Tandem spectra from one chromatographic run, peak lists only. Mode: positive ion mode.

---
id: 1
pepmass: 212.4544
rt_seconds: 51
peaks:
  84.960: 64
  102.968: 7
  115.968: 7
  124.974: 9
  133.980: 59
  134.942: 7
  134.979: 13
  142.984: 100
  143.989: 10
  158.928: 7
  158.970: 7
  158.993: 7
  160.990: 5
  161.962: 7
  170.964: 7
  172.968: 14
  174.984: 10
  176.982: 22
  179.969: 5
  190.994: 6
  194.947: 5
  200.946: 8

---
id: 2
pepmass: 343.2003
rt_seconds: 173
peaks:
  81.068: 3
  95.085: 4
  102.091: 9
  123.117: 24
  145.049: 48
  146.056: 3
  162.075: 7
  202.107: 100
  203.109: 7
  243.151: 3
  324.217: 3
  331.900: 3

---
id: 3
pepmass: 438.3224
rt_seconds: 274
peaks:
  84.084: 6
  85.068: 5
  195.139: 13
  298.202: 48
  338.235: 100
  339.234: 31
  350.876: 5
  368.887: 7
  378.873: 12
  396.882: 6
  438.323: 64

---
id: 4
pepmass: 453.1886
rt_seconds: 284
peaks:
  86.061: 6
  155.072: 5
  310.915: 7
  329.887: 5
  350.862: 6
  359.870: 6
  370.883: 12
  388.891: 6
  453.188: 100

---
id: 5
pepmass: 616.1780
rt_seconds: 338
peaks:
  331.950: 1
  393.970: 2
  413.977: 1
  415.968: 1
  475.993: 2
  477.985: 1
  498.153: 1
  540.009: 5
  555.171: 2
  556.167: 1
  557.165: 29
  558.018: 3
  558.165: 13
  559.171: 3
  614.178: 6
  616.177: 100

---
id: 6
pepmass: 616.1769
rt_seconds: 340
peaks:
  498.147: 1
  555.169: 2
  557.164: 32
  558.166: 11
  559.169: 2
  614.181: 7
  616.177: 100

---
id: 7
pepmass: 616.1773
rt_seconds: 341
peaks:
  498.150: 1
  555.168: 2
  557.164: 33
  558.167: 12
  559.169: 2
  614.181: 7
  616.177: 100

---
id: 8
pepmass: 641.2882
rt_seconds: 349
peaks:
  119.086: 32
  153.032: 7
  161.097: 5
  166.040: 19
  175.045: 27
  211.063: 5
  233.076: 72
  236.089: 9
  242.080: 15
  245.095: 7
  300.113: 100
  301.117: 8
  309.116: 4
  367.150: 47
  367.651: 17
  368.155: 8
  391.105: 5
  434.186: 12
  434.693: 4
  437.194: 6
  471.169: 9
  489.176: 5

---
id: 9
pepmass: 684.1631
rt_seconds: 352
peaks:
  437.195: 4
  498.142: 9
  499.155: 4
  519.140: 5
  521.139: 52
  522.141: 24
  523.139: 5
  539.151: 8
  550.176: 5
  579.139: 5
  594.169: 56
  595.171: 25
  596.175: 5
  612.177: 12
  613.179: 5
  638.147: 4
  654.173: 7
  656.169: 100
  657.171: 33
  658.177: 11
  680.455: 7
  681.471: 12

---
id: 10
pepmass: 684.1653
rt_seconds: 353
peaks:
  498.159: 6
  519.145: 9
  521.140: 44
  522.145: 22
  539.148: 9
  550.183: 7
  579.152: 7
  592.175: 6
  594.169: 53
  595.173: 21
  596.187: 5
  612.184: 11
  613.175: 4
  638.155: 12
  639.154: 5
  654.172: 7
  656.169: 100
  657.174: 55
  658.184: 7
  680.461: 19
  681.463: 14
  682.470: 4

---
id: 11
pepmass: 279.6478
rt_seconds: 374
peaks:
  86.097: 18
  91.056: 14
  104.107: 47
  112.992: 29
  118.921: 15
  125.000: 34
  131.002: 27
  133.066: 20
  136.932: 22
  139.030: 23
  149.019: 31
  154.942: 58
  163.017: 10
  172.954: 40
  180.961: 25
  184.075: 100
  190.965: 35
  193.946: 19
  198.970: 26
  216.982: 33
  228.980: 27
  246.984: 12

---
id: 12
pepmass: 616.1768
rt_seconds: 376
peaks:
  393.975: 1
  413.981: 1
  455.987: 1
  475.988: 1
  477.992: 1
  498.152: 2
  540.002: 3
  555.164: 1
  557.163: 25
  558.013: 2
  558.164: 10
  559.165: 2
  572.158: 2
  573.150: 1
  614.179: 9
  616.177: 100

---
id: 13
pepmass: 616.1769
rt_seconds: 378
peaks:
  184.073: 1
  311.943: 1
  393.970: 1
  477.996: 2
  498.148: 2
  540.003: 4
  555.174: 3
  557.164: 31
  558.012: 2
  558.163: 12
  559.167: 3
  572.150: 3
  573.149: 1
  614.181: 10
  616.177: 100

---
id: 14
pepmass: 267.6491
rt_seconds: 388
peaks:
  86.096: 20
  104.107: 61
  112.991: 21
  118.921: 17
  124.999: 13
  131.002: 25
  133.067: 13
  136.931: 47
  139.032: 17
  149.013: 15
  154.941: 62
  162.947: 19
  166.061: 10
  172.952: 45
  180.957: 29
  184.074: 100
  190.962: 27
  198.969: 33
  199.977: 9
  216.978: 38
  228.978: 38
  230.936: 14

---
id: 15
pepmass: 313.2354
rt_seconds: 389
peaks:
  104.107: 6
  184.073: 17
  269.922: 5
  313.236: 100

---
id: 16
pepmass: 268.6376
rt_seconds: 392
peaks:
  104.108: 100
  112.993: 25
  125.001: 24
  131.001: 19
  136.931: 49
  149.013: 19
  150.036: 11
  154.943: 43
  172.951: 34
  180.956: 22
  184.074: 97
  185.079: 12
  190.966: 45
  192.956: 20
  198.968: 50
  210.964: 18
  216.980: 38
  217.987: 12
  228.977: 29

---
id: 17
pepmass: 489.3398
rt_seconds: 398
peaks:
  269.250: 3
  368.882: 3
  383.159: 12
  401.169: 13
  419.179: 36
  420.180: 9
  421.176: 5
  437.189: 27
  438.188: 4
  439.186: 4
  442.191: 6
  446.859: 4
  489.339: 100

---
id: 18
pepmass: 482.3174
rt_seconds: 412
peaks:
  283.264: 100
  284.268: 20
  341.307: 12
  342.310: 3
  482.316: 4

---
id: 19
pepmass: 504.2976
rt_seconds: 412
peaks:
  102.092: 11
  283.264: 100
  284.267: 23
  341.305: 5
  380.317: 5
  504.298: 24

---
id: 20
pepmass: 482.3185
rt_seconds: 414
peaks:
  283.264: 100
  284.268: 21
  341.306: 21
  342.307: 5
  482.320: 4

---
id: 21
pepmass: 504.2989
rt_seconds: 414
peaks:
  102.092: 7
  222.041: 3
  283.264: 100
  284.267: 19
  285.272: 4
  299.904: 3
  380.314: 5
  473.205: 4
  504.298: 29

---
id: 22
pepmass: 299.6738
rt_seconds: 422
peaks:
  86.096: 18
  104.107: 39
  112.992: 19
  118.921: 9
  124.999: 20
  131.003: 17
  136.932: 25
  139.030: 8
  149.014: 11
  154.942: 23
  162.947: 10
  172.953: 18
  180.957: 15
  184.074: 100
  190.963: 30
  198.969: 26
  210.968: 15
  216.980: 21
  228.979: 24
  248.940: 10
  254.992: 7
  266.950: 8

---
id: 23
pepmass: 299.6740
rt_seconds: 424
peaks:
  86.097: 15
  104.108: 21
  112.990: 13
  125.000: 26
  131.003: 29
  136.932: 62
  149.013: 24
  154.943: 58
  162.947: 15
  172.953: 76
  180.959: 13
  184.073: 100
  190.963: 64
  198.969: 19
  210.967: 15
  212.919: 13
  216.977: 23
  228.980: 44
  230.934: 15
  246.992: 21
  248.943: 31
  266.949: 20

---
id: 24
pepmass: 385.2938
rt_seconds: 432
peaks:
  217.106: 3
  283.265: 22
  284.268: 2
  373.225: 1
  385.293: 100

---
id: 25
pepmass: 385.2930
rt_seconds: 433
peaks:
  283.263: 41
  284.269: 8
  324.324: 4
  385.294: 100

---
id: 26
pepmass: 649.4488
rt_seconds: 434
peaks:
  184.074: 42
  647.191: 4
  647.703: 5
  649.450: 100

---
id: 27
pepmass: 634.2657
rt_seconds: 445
peaks:
  142.939: 6
  204.030: 16
  311.295: 100
  312.298: 29
  313.301: 5
  368.353: 18
  369.362: 4
  510.284: 39
  511.289: 12
  634.268: 55

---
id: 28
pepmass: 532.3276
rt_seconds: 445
peaks:
  102.091: 11
  311.295: 100
  312.300: 29
  313.304: 7
  331.216: 3
  408.345: 10
  461.222: 3
  532.329: 41

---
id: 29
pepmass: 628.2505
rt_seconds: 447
peaks:
  184.074: 8
  311.295: 100
  312.298: 30
  341.234: 13
  342.252: 5
  359.246: 16
  424.309: 10
  504.268: 53
  505.269: 10
  506.267: 7
  522.282: 9
  532.331: 25
  533.341: 5
  625.038: 5
  628.251: 7

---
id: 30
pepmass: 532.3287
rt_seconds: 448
peaks:
  102.093: 9
  311.295: 100
  312.299: 16
  408.344: 9
  532.328: 39

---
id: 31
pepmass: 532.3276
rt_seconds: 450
peaks:
  102.091: 10
  311.295: 100
  312.299: 24
  408.345: 7
  532.328: 34

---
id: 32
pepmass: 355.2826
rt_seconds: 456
peaks:
  285.176: 4
  303.186: 12
  304.188: 3
  317.180: 4
  335.190: 6
  355.283: 100

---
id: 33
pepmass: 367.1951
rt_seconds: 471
peaks:
  97.969: 4
  133.988: 3
  137.028: 5
  169.052: 3
  209.086: 3
  210.059: 3
  227.057: 7
  228.064: 3
  237.080: 3
  249.081: 2
  255.089: 6
  267.090: 3
  367.195: 100

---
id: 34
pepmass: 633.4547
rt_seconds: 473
peaks:
  184.070: 6
  311.293: 11
  567.275: 13
  568.278: 4
  633.454: 100

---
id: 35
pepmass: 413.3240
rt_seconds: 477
peaks:
  217.107: 1
  311.295: 28
  312.300: 5
  331.218: 1
  337.205: 2
  339.214: 1
  367.198: 3
  368.205: 1
  413.324: 100

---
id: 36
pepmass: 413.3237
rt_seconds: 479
peaks:
  311.296: 82
  312.299: 15
  337.208: 3
  413.324: 100

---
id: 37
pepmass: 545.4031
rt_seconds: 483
peaks:
  369.215: 4
  545.404: 100

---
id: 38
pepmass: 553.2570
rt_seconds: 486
peaks:
  337.205: 12
  339.225: 6
  419.185: 7
  505.362: 5
  506.359: 13
  550.626: 5
  553.258: 100

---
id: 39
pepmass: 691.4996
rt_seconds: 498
peaks:
  184.074: 25
  280.190: 13
  311.286: 5
  691.493: 100

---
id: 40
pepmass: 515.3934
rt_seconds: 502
peaks:
  363.175: 2
  478.330: 2
  515.391: 100

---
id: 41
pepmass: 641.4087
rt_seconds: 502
peaks:
  283.254: 2
  639.391: 21
  641.407: 100

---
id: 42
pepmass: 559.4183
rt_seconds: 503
peaks:
  220.933: 4
  225.059: 4
  301.215: 30
  302.214: 5
  504.345: 4
  519.267: 12
  557.370: 6
  559.417: 100

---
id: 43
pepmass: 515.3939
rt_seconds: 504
peaks:
  513.288: 8
  515.393: 100

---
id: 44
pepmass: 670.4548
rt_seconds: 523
peaks:
  184.075: 6
  670.459: 100

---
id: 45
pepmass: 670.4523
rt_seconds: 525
peaks:
  184.072: 3
  280.186: 3
  670.456: 100

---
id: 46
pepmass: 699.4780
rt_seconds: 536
peaks:
  184.073: 7
  226.952: 4
  280.189: 6
  311.295: 82
  312.301: 26
  313.299: 3
  339.282: 3
  664.439: 7
  696.648: 13
  697.474: 3
  697.652: 7
  699.480: 100

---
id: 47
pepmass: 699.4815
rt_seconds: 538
peaks:
  90.971: 2
  184.074: 6
  226.954: 9
  311.252: 2
  311.295: 49
  312.299: 12
  329.247: 3
  339.292: 2
  696.657: 8
  697.442: 3
  697.660: 4
  699.477: 100

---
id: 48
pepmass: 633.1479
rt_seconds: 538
peaks:
  158.963: 20
  224.065: 5
  225.048: 5
  226.951: 37
  299.065: 6
  357.069: 10
  630.077: 27
  630.415: 23
  630.753: 12
  631.078: 12
  633.149: 100

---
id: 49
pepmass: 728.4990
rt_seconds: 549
peaks:
  90.975: 3
  158.964: 4
  184.073: 24
  320.862: 3
  337.273: 3
  339.289: 6
  728.499: 100

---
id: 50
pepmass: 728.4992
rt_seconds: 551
peaks:
  184.073: 20
  320.863: 3
  339.290: 7
  390.856: 3
  726.504: 4
  728.501: 100

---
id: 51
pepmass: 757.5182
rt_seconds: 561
peaks:
  184.074: 100
  185.077: 4
  757.523: 50

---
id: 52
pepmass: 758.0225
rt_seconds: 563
peaks:
  146.981: 8
  184.074: 100
  185.078: 7
  226.954: 4
  552.500: 3
  758.022: 61

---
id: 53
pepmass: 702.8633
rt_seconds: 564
peaks:
  90.976: 4
  158.965: 16
  184.074: 100
  185.076: 6
  226.952: 36
  294.940: 4
  339.290: 3
  430.916: 3
  605.554: 3
  683.452: 3

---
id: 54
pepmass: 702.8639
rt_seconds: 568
peaks:
  90.978: 9
  158.966: 15
  184.073: 100
  185.077: 14
  226.951: 61
  313.275: 4
  362.922: 11
  700.453: 5

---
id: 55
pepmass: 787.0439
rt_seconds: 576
peaks:
  184.074: 100
  185.077: 8
  207.997: 4
  226.954: 4
  466.862: 3
  603.534: 9
  604.545: 3
  605.550: 5
  766.174: 3
  783.575: 4
  785.523: 4
  787.040: 56

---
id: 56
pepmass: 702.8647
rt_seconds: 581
peaks:
  90.977: 12
  158.964: 25
  184.074: 51
  226.952: 100
  227.962: 4
  294.942: 7
  362.925: 13
  430.913: 8
  700.481: 5

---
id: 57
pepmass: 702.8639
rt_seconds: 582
peaks:
  90.977: 6
  158.965: 22
  184.072: 62
  185.071: 4
  226.952: 100
  294.939: 4
  339.289: 5
  362.930: 12
  430.911: 4

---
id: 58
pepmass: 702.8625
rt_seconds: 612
peaks:
  90.976: 5
  129.986: 3
  158.965: 25
  226.951: 100
  265.961: 8
  294.941: 6
  362.927: 16
  430.914: 7

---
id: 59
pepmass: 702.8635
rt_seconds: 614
peaks:
  90.978: 7
  158.965: 23
  226.952: 100
  227.954: 4
  265.965: 5
  294.940: 5
  362.928: 12
  430.921: 4

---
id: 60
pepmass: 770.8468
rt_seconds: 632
peaks:
  158.965: 20
  226.952: 100
  227.958: 5
  265.963: 11
  294.939: 7
  362.926: 16
  430.912: 7

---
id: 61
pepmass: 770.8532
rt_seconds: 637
peaks:
  90.977: 9
  158.964: 19
  226.952: 100
  227.956: 7
  228.954: 3
  265.965: 6
  294.939: 9
  362.927: 18
  430.913: 19
  498.897: 4

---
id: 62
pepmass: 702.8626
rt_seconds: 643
peaks:
  90.977: 6
  129.989: 5
  158.965: 26
  226.952: 100
  227.956: 4
  265.961: 5
  294.937: 6
  362.926: 15
  430.915: 7

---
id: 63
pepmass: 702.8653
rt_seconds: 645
peaks:
  90.977: 8
  129.986: 4
  158.965: 31
  226.952: 100
  227.956: 5
  265.962: 5
  294.937: 5
  362.927: 12
  430.916: 6

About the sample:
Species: Mus musculus
Instrument: impact
Preparation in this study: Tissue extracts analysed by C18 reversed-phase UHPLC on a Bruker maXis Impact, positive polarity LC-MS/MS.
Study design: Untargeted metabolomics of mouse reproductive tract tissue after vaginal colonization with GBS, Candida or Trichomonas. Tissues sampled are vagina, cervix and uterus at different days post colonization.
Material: vagina
Treatment: Candida colonization
Method: C18 RP-UHPLC positive maXis Impact
